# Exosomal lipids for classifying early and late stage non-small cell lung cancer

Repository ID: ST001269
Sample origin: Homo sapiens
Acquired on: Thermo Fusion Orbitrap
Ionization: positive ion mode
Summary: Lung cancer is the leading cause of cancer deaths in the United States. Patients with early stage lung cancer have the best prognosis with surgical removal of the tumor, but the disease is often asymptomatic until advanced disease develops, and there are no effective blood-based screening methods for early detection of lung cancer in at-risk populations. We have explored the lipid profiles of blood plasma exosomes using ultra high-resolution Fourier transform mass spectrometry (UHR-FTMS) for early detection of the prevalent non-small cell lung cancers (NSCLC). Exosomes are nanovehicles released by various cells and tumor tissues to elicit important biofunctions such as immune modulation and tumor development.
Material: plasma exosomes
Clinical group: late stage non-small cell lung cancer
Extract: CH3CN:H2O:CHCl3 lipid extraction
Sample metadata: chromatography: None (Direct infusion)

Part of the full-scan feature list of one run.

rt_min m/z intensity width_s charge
1.70 682.487 1.4e6 161 -
1.70 332.279 1.3e6 161 -
1.70 893.700 1.2e6 140 1
1.70 685.624 1.0e6 161 -
1.70 760.576 8.8e5 161 -
1.70 340.357 6.9e5 161 -
1.70 922.734 6.6e5 151 -
1.70 896.760 5.8e5 161 -
1.70 752.607 5.7e5 161 -
1.70 336.326 5.6e5 161 -
1.70 214.253 4.7e5 161 -
1.70 541.429 4.3e5 161 -
1.70 226.180 3.9e5 161 -
1.70 756.554 3.4e5 151 -
1.70 924.750 3.1e5 113 -
1.70 761.671 3.0e5 124 -
1.79 723.661 3.1e5 161 -
1.79 616.463 3.0e5 161 -
1.79 376.298 2.8e5 91 -
1.88 764.574 2.3e6 161 1
1.88 416.228 5.9e5 161 -
1.88 340.348 5.6e5 161 -
1.88 643.416 2.7e5 113 -
1.88 463.146 2.2e5 81 -
1.97 315.253 2.4e6 161 -
1.97 750.559 1.1e6 161 1
1.97 440.410 1.0e6 161 -
1.97 778.590 9.0e5 161 1
1.97 642.618 6.7e5 161 -
1.97 173.449 5.3e5 113 -
1.97 703.508 2.3e5 54 -
2.06 432.238 2.2e6 161 1
2.06 718.646 4.6e5 156 -
2.06 243.183 4.6e5 156 -
2.06 1001.791 2.6e5 108 -
2.06 790.623 2.1e5 86 -
2.06 354.337 2.1e5 70 -
2.15 371.101 1.0e6 167 -
2.15 355.070 3.4e5 167 -
2.15 569.461 3.1e5 161 -
2.15 960.895 2.4e5 27 -
2.15 261.185 2.2e5 70 -
2.15 388.128 2.1e5 70 -
2.24 279.159 2.9e5 140 -
2.24 396.332 2.8e5 113 -
2.24 699.406 2.4e5 48 -
2.24 725.521 2.1e5 43 -
2.33 441.788 9.4e5 161 -
2.33 384.772 7.9e5 161 -
2.33 468.441 6.8e5 161 1
2.33 203.086 5.9e5 167 -
2.33 984.878 3.9e5 173 -
2.33 584.473 2.7e5 59 -
2.33 700.484 2.7e5 91 -
2.33 686.439 2.1e5 32 -
2.42 881.757 7.2e5 70 -
2.42 909.788 2.3e5 97 -
2.51 462.147 7.0e5 161 -
2.51 579.426 2.1e5 65 -
2.60 1000.788 3.8e5 145 -
2.60 538.431 2.0e5 22 -
2.69 317.215 1.2e6 161 -
2.69 442.290 5.5e5 161 -
2.69 734.569 3.0e5 145 -
2.69 522.597 2.9e5 161 -
2.69 259.282 2.4e5 48 -
2.69 362.759 2.2e5 38 -
2.78 445.120 4.0e5 173 -
2.78 474.260 2.4e5 113 -
2.78 431.247 2.3e5 38 -
2.87 685.436 4.6e5 145 -
2.87 372.231 3.4e5 124 -
2.87 300.700 2.7e5 118 -
2.96 258.279 1.3e6 161 -
2.96 540.426 9.6e5 161 -
2.96 287.277 9.4e5 161 -
2.96 736.433 6.2e5 129 -
2.96 528.411 5.3e5 161 -
2.96 570.458 4.1e5 161 -
2.96 226.951 3.8e5 118 -
2.96 486.362 3.7e5 161 -
2.96 665.656 3.4e5 161 -
2.96 441.413 3.4e5 156 -
2.96 328.357 3.2e5 161 -
2.96 473.286 2.8e5 48 -
2.96 230.248 2.6e5 113 -
2.96 602.338 2.5e5 54 -
2.96 740.464 2.4e5 48 -
3.05 681.650 1.1e6 161 1
3.05 430.244 9.8e5 161 -
3.05 484.384 5.2e5 161 -
3.05 572.437 4.4e5 161 -
3.05 256.300 4.1e5 156 -
3.05 932.725 4.0e5 161 1
3.05 498.804 3.8e5 151 -
3.05 398.393 3.5e5 161 -
3.05 736.543 3.0e5 161 -
3.05 683.491 2.3e5 48 -
3.05 522.355 2.2e5 22 -
3.14 302.196 1.1e6 161 -
